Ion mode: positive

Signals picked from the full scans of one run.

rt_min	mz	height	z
6.56	125.987	1.2e5	-
6.58	452.373	2.4e4	1
6.62	464.315	2.5e5	1
6.63	508.377	6.9e4	1
6.64	358.367	1.7e6	1
6.64	548.370	6.7e4	1
6.64	358.712	2.6e4	1
6.65	468.308	4.6e4	1
6.67	368.352	3.6e4	-
6.68	510.354	2.8e5	1
6.68	274.656	3.6e4	2
6.70	327.252	8.8e5	1
6.70	283.223	2.9e5	-
6.70	371.275	6.4e4	1
6.70	305.269	5.9e4	1
6.70	349.295	2.8e4	-
6.71	350.325	2.4e4	1
6.73	452.313	2.3e4	1
6.85	360.362	2.5e4	1
6.85	452.313	1.2e5	1
6.86	428.373	3.2e5	1
6.88	341.304	2.2e4	1
6.88	482.323	3.3e4	1
6.90	524.371	1.9e5	1
6.90	546.353	2.7e4	1
6.91	525.371	3.8e4	1
6.91	454.388	3.7e4	1
6.91	104.107	2.6e4	1
7.00	425.215	2.2e5	1
7.01	214.919	8.4e5	-
7.01	84.960	6.9e5	-
7.01	232.930	9.9e4	-
7.03	482.326	2.0e6	1
7.03	504.307	1.8e5	1
7.03	464.314	1.1e5	1
7.03	341.305	7.9e4	1
7.03	520.271	5.4e4	1
7.03	477.229	3.5e4	1
7.03	482.721	2.5e4	-
7.03	482.546	8.3e4	1
7.04	522.320	5.1e4	2
7.05	524.372	3.8e6	1
7.05	546.353	2.0e6	1
7.05	524.605	2.8e5	1
7.05	524.788	1.1e5	1
7.05	562.324	9.2e4	1
7.05	524.902	7.7e4	-
7.05	487.277	7.7e4	-
7.05	546.589	7.6e4	1
7.05	525.901	4.5e4	-
7.05	631.326	2.7e4	1
7.06	281.666	3.6e5	-
7.06	543.344	9.0e4	2
7.06	282.164	8.6e4	-
7.06	608.324	7.5e4	1
7.06	506.359	4.1e4	1
7.06	290.669	3.8e4	2
7.07	104.106	1.2e5	1
7.13	508.339	2.6e4	1
7.15	550.387	4.6e4	1
7.21	303.231	6.7e4	1
7.21	341.178	2.2e4	1
7.22	735.415	8.8e4	1
7.23	466.328	1.9e6	1
7.23	488.312	1.7e5	1
7.23	466.549	9.3e4	1
7.23	252.643	5.5e4	2
7.23	504.278	3.5e4	1
7.23	466.721	3.0e4	1
7.23	294.315	2.3e4	1
7.23	461.234	2.3e4	1
7.25	508.375	3.4e4	1
7.25	510.391	8.2e4	1
7.27	485.112	4.2e4	1
7.46	329.247	3.2e5	1
7.46	367.194	6.4e4	1
7.46	385.167	2.8e4	1
7.46	373.210	2.2e4	1
7.51	84.960	6.6e5	-
7.52	725.554	8.0e4	-
7.52	343.286	2.2e4	1
7.56	735.398	8.6e5	1
7.56	735.670	2.3e4	-
7.56	719.426	4.6e6	1
7.56	742.501	7.5e5	1
7.56	473.193	6.5e5	1
7.56	719.696	3.7e5	1
7.56	307.130	1.9e5	1
7.56	719.801	1.4e5	-
7.56	719.910	1.2e5	1
7.56	720.042	8.6e4	1
7.56	368.199	4.6e4	2
7.56	714.737	3.6e4	1
7.56	455.181	3.6e4	1
7.56	473.416	2.6e4	1
7.56	377.184	2.2e4	2
7.57	714.469	8.1e5	1
7.57	721.185	2.3e4	-
7.58	717.409	3.1e5	1
7.58	741.403	4.1e4	-
7.59	305.248	1.8e6	1
7.59	703.573	3.2e5	1
7.59	287.239	1.8e5	-
7.59	361.165	1.3e5	1
7.59	343.196	1.2e5	1
7.59	349.211	6.9e4	1
7.59	269.227	5.6e4	-
7.59	305.562	3.3e4	1
7.59	288.239	3.1e4	1
7.59	221.154	2.9e4	1
7.59	730.537	2.6e4	1
7.59	270.279	3.3e4	1
7.62	282.281	3.3e4	1
7.63	368.426	6.5e4	1
7.66	331.265	8.6e4	1
7.66	343.286	2.3e4	-
7.68	623.316	3.4e4	1
7.69	725.554	4.3e5	1
7.69	780.549	8.7e4	1
7.69	778.534	8.7e4	1
7.69	245.227	7.4e4	1
7.69	752.521	5.3e4	1
7.69	757.554	2.7e4	-
7.69	281.247	2.6e4	-
7.69	263.237	3.2e5	1
7.69	337.169	1.4e5	1
7.69	828.547	4.0e4	1
7.69	833.582	3.9e4	-
7.69	754.533	3.1e4	1
7.69	768.575	2.6e4	1
7.69	319.196	2.4e4	1
7.72	198.185	7.1e4	-
7.74	313.273	2.6e4	1
7.79	282.222	3.2e5	1
7.82	512.502	2.8e4	1
7.85	307.263	4.3e4	1
7.87	539.348	7.6e4	1
7.88	559.130	4.4e4	1
7.89	90.508	4.8e4	-
7.90	141.984	4.4e4	-
7.91	139.987	1.3e5	-
7.93	565.364	3.2e4	1
7.98	494.358	4.0e4	1
8.01	125.986	2.8e4	-
8.02	675.542	1.3e5	1
8.02	697.523	1.1e5	1
8.02	787.601	3.0e4	-
8.02	184.073	2.4e4	-
8.02	488.357	3.2e4	1
8.03	760.586	3.9e5	1
8.03	406.329	1.3e5	1
8.03	338.342	8.2e4	1
8.06	705.583	4.0e4	1
8.07	810.596	9.9e4	1
8.07	786.599	9.1e4	-
8.07	762.589	2.3e4	-
8.09	756.551	8.3e4	-
8.10	493.312	4.3e4	-
8.10	581.365	2.9e4	-
8.10	395.219	2.6e4	1
8.12	701.557	4.6e4	1
8.13	196.171	2.0e5	-
8.14	723.538	6.4e4	1
8.15	782.565	8.5e5	1
8.15	804.549	5.5e5	1
8.15	808.582	3.1e5	1
8.15	830.566	1.8e5	1
8.15	832.578	1.0e5	-
8.15	727.566	4.3e4	-
8.15	537.339	3.5e4	-
8.15	782.851	3.1e4	1
8.15	834.594	2.6e4	1
8.15	766.542	2.4e4	1
8.15	768.572	2.4e4	1
8.22	310.309	3.1e4	1
8.23	284.295	3.5e4	1
8.23	473.300	2.4e4	1
8.46	663.453	2.2e4	-
8.50	644.507	2.2e4	1
8.52	561.412	3.5e4	1
8.52	605.439	3.0e4	1
8.52	600.481	2.2e4	1
8.53	517.387	2.3e4	1
8.54	785.585	2.7e4	-
8.59	413.266	3.7e5	1
8.60	391.283	5.1e4	1
8.64	758.569	6.9e4	-
8.65	732.554	3.3e4	1
8.66	759.571	2.5e4	-
8.75	338.342	2.3e5	1
9.00	304.303	4.1e4	-
9.00	209.203	2.2e4	-
9.50	279.094	4.8e4	1
9.50	209.203	2.4e4	-
9.56	531.407	3.1e4	-
9.56	553.391	8.6e4	1
9.83	125.084	2.3e4	-
10.00	209.202	2.2e4	-
10.52	124.088	2.8e5	-
10.56	102.127	2.5e4	1
10.58	144.982	2.0e6	1
10.58	103.956	1.1e6	1
10.58	493.312	7.5e4	1
10.58	537.340	7.4e4	1
10.58	581.366	6.6e4	1
10.58	449.287	5.8e4	1
10.58	625.393	4.6e4	1
10.58	413.266	4.5e4	1
10.58	147.103	4.2e4	-
10.58	405.260	4.0e4	1
10.58	669.417	2.6e4	1
10.58	118.121	2.6e4	-
10.58	106.059	2.6e4	-
10.58	158.963	2.5e4	-
10.59	165.112	2.7e4	-
10.59	725.554	1.3e6	1
10.59	850.556	5.8e5	1
10.59	876.569	3.3e5	1
10.59	804.551	2.1e5	1
10.59	848.541	2.1e5	-
10.59	798.541	1.9e5	1
10.59	828.550	1.6e5	1
10.59	824.550	1.6e5	-
10.59	793.551	7.7e4	-
10.59	874.551	6.6e4	-
10.59	822.529	5.9e4	1
10.59	900.568	5.4e4	-
10.59	741.534	5.2e4	-
10.59	808.873	4.8e4	-
10.59	349.183	4.5e4	1
10.59	854.566	3.5e4	1
10.59	666.484	3.1e4	-
10.59	305.156	2.8e4	-
10.59	261.130	2.8e4	-
10.60	782.565	2.7e6	1
10.60	808.582	1.8e6	1
10.60	780.551	1.1e6	1
10.60	806.566	7.0e5	1
10.60	832.578	3.9e5	1
10.60	756.551	3.0e5	1
10.60	834.593	1.9e5	1
10.60	754.537	1.9e5	1
10.60	782.851	9.4e4	-
10.60	282.903	5.1e4	-
10.60	790.551	3.9e4	-
10.60	723.495	3.4e4	-
10.60	816.580	2.4e4	1
10.60	810.596	9.6e5	1
10.60	214.917	2.5e5	-
10.60	768.568	1.7e5	-
10.60	255.942	9.5e4	-
10.60	758.849	6.9e4	-
10.60	703.843	4.9e4	-
10.60	344.873	4.6e4	-
10.60	239.966	4.4e4	-
10.60	844.530	4.1e4	1
10.60	391.777	4.0e4	-
10.60	779.553	3.6e4	2
10.60	232.927	3.3e4	-
10.60	791.556	3.3e4	-
10.60	474.832	3.1e4	-
10.60	198.938	2.7e4	-
10.60	764.054	2.3e4	2
10.60	870.544	2.2e4	-
10.61	760.586	5.6e6	1
10.61	786.600	2.9e6	1
10.61	758.567	2.7e6	1
10.61	703.573	1.9e6	1
10.61	784.580	1.2e6	1
10.61	734.566	4.1e5	1
10.61	732.555	3.6e5	1
10.61	812.612	3.2e5	1
10.61	371.265	3.1e5	2
10.61	399.768	2.8e5	2
10.61	478.328	2.3e5	1
10.61	760.863	2.0e5	-
10.61	746.587	1.9e5	1
10.61	744.577	1.7e5	-
10.61	412.776	1.6e5	2
10.61	398.762	1.4e5	2
10.61	504.344	1.3e5	1
10.61	752.555	9.9e4	-
10.61	772.586	9.8e4	-
10.61	750.536	7.6e4	2
10.61	411.769	7.4e4	2
10.61	786.881	6.9e4	-
10.61	770.607	6.9e4	1
10.61	184.072	6.6e4	-
10.61	718.575	6.1e4	1
10.61	742.533	6.1e4	-
10.61	506.359	5.7e4	1
10.61	745.594	5.7e4	-
10.61	774.610	5.1e4	-
10.61	424.776	4.8e4	2
10.61	319.193	4.1e4	1
10.61	838.628	4.0e4	1
10.61	814.633	3.8e4	-
10.61	594.483	3.5e4	1
10.61	603.531	3.5e4	1
10.61	321.208	3.4e4	-
10.61	413.784	3.4e4	2
10.61	464.746	3.1e4	2
10.61	385.753	3.0e4	2
10.61	502.326	2.9e4	1
10.61	404.783	2.9e4	2
10.61	601.518	2.8e4	1
10.61	386.759	2.7e4	-
10.61	392.778	2.6e4	2
10.61	425.784	2.6e4	-
10.61	395.759	2.6e4	2
10.61	702.546	2.5e4	-
10.61	753.542	2.4e4	-
10.61	776.554	2.4e4	1
10.61	730.523	2.2e4	-
10.61	400.267	8.8e4	2
10.61	724.518	8.7e4	-
10.61	230.889	5.8e4	-
10.61	706.534	4.8e4	1
10.61	627.531	3.9e4	1
10.61	343.284	3.0e4	2
10.61	403.752	2.4e4	2
10.61	577.518	2.3e4	1
10.62	139.987	2.5e5	1
10.62	407.757	2.7e4	2
10.62	379.249	2.5e4	2
10.62	287.888	2.2e4	-
10.62	137.987	9.2e4	1
10.62	271.913	6.0e4	-
10.62	98.960	4.0e4	-
10.63	96.960	5.6e4	-
10.63	165.985	3.5e4	-
10.63	163.989	2.7e4	-
10.63	943.397	2.3e4	-
10.63	174.953	2.5e4	-
10.63	225.911	2.2e4	-
10.64	172.955	6.1e4	-
10.64	230.138	4.3e4	1
10.64	131.928	3.5e4	-
10.64	241.881	3.4e4	-
10.64	90.506	2.6e4	-
10.64	369.350	2.2e4	1
10.64	124.086	5.7e4	-
10.64	142.976	3.7e4	-
10.65	128.951	2.6e5	-
10.66	113.964	3.7e5	1
10.66	89.507	5.4e4	-
10.66	111.983	2.3e4	-
10.67	169.977	4.1e4	-
10.67	81.520	2.6e4	-
10.68	271.916	3.5e4	-
10.68	112.955	2.2e4	-
10.69	158.960	7.8e4	-
10.70	97.991	6.4e4	-
10.70	219.899	3.0e4	-
10.70	260.922	2.3e4	-
10.71	125.987	2.3e5	-
10.71	130.967	2.9e5	-
10.71	208.942	2.8e4	1
10.71	167.011	2.3e4	-
10.92	154.989	7.3e4	-
11.00	84.960	7.9e5	-
11.00	344.879	1.8e5	-
11.00	232.930	1.1e5	-
11.00	298.045	7.3e4	-
11.00	215.923	3.6e4	-
11.00	88.953	2.2e4	-
11.01	182.985	4.8e4	-
11.10	141.960	2.9e5	-
11.50	214.920	9.4e5	1
11.50	84.960	8.6e5	1
11.50	344.879	1.7e5	-
11.50	241.981	3.0e4	-
11.50	88.952	2.2e4	-
11.91	158.026	2.5e4	-
